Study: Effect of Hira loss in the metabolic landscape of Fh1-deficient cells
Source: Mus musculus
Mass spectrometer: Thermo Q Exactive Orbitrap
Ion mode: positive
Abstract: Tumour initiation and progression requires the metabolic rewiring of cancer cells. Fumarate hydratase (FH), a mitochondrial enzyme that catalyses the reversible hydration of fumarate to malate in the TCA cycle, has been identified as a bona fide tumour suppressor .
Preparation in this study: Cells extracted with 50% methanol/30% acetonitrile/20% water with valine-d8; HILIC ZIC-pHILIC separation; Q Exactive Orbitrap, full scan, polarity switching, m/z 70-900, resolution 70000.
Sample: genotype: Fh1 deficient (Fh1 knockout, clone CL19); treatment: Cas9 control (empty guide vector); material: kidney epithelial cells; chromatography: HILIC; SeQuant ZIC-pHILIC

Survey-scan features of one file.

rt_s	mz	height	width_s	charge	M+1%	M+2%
584	147.076	1.4e9	13	1	6	1
584	358.163	4.3e7	16	1	13	4
584	101.071	3.1e7	27	1	5	-
584	102.055	3.9e6	10	-	-	-
584	79.021	3.3e6	29	-	-	-
585	130.050	7.5e8	14	1	0	1
585	171.076	4.6e7	15	1	7	-
585	131.053	3.9e7	14	1	2	-
585	148.073	1.0e7	13	1	4	-
586	147.072	8.4e6	9	-	-	-
587	169.058	8.2e6	18	-	-	-
587	130.045	4.9e6	13	-	-	-
592	90.055	3.0e7	5	1	5	-
594	90.055	4.6e7	5	1	3	-
594	104.070	2.2e7	7	1	5	-
594	170.057	5.5e6	29	1	6	-
594	133.061	2.9e6	12	-	-	-
595	87.044	2.5e6	12	-	-	-
597	301.142	5.9e6	12	1	13	7
597	86.060	2.6e6	13	-	-	-
599	315.158	4.9e6	17	1	12	-
600	112.087	8.5e6	47	-	-	-
600	95.060	5.3e6	45	-	-	-
600	118.086	2.6e6	14	1	5	-
604	104.070	1.3e7	8	-	-	-
605	125.071	2.7e6	81	-	-	-
606	445.164	7.4e6	15	-	-	-
606	124.087	4.5e6	34	-	-	-
607	656.251	2.9e6	14	1	27	14
608	423.182	3.2e7	14	1	17	8
608	367.164	4.9e6	26	1	17	5
608	79.021	2.5e6	14	-	-	-
609	76.039	1.7e7	9	1	2	-
609	101.071	1.3e7	6	-	-	-
611	234.077	1.5e7	20	1	7	4
612	212.095	7.2e8	66	1	7	5
612	194.084	1.1e7	113	-	-	-
612	146.165	7.0e6	44	1	9	-
612	143.081	4.4e6	189	-	-	-
612	157.080	4.3e6	16	-	-	-
